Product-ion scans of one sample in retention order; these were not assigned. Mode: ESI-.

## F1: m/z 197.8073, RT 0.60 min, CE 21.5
53.0003/0.5 61.9869/1.5 77.0799/0.5 112.9841/0.7 160.8410/9.6 162.8382/24.2 197.8073/100.0

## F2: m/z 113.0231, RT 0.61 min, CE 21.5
68.9943/100.0 70.7581/1.2

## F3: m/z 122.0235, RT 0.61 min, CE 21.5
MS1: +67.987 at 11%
94.0284/42.7 101.1023/12.4 122.0233/100.0

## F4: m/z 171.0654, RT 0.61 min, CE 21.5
97.0237/10.6 97.9301/13.0 113.9248/13.4 114.9329/13.4 115.9196/22.6 126.8796/16.1 127.0751/100.0 127.1117/14.8 134.8933/35.2 135.8936/22.8 136.8906/40.1 171.0650/32.3

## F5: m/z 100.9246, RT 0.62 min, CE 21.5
70.0061/6.4 70.0105/3.0 100.9246/100.0

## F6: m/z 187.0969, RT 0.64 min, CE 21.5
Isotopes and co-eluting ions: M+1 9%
98.9376/4.0 99.9242/2.2 113.9249/5.8 115.9194/3.3 116.9273/3.3 125.0959/48.5 126.0992/2.9 142.8972/3.5 142.9123/2.8 143.0701/2.9 143.8978/4.6 158.8922/5.1 159.8928/8.7 169.0854/2.4 183.1137/2.0 187.0968/100.0

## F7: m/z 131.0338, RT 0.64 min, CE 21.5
85.0644/17.8 87.0437/97.8 99.9242/71.3 113.9248/100.0 131.0337/43.2

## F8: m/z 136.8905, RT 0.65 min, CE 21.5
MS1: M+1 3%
70.8835/6.3 93.0330/5.3 136.8905/100.0

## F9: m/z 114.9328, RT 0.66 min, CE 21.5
68.9944/10.2 71.0120/2.7 97.9298/9.6 99.9244/72.9 114.9328/100.0

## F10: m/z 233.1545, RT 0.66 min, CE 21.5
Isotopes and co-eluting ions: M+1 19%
51.9086/0.9 83.0487/1.7 108.9502/0.9 188.9410/1.3 233.1543/100.0

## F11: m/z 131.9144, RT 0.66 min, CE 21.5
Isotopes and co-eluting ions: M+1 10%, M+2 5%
70.9019/7.2 99.9244/15.8 100.9321/4.9 115.9194/100.0

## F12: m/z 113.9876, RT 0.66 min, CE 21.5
68.9942/100.0 69.9976/92.5 97.9300/53.8 97.9355/11.4 113.9878/11.4

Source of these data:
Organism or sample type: Solanum lycopersicum
MS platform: Thermo Q Exactive Plus Orbitrap
Preparation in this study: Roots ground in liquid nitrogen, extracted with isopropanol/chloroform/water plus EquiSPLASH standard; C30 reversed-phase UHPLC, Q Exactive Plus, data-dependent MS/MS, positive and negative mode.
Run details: strain: Moneymaker; method: C30 reversed phase, negative mode; extract: isopropanol/chloroform/methanol lipid extraction; material: roots; treatment: control (no waterlogging)
Project: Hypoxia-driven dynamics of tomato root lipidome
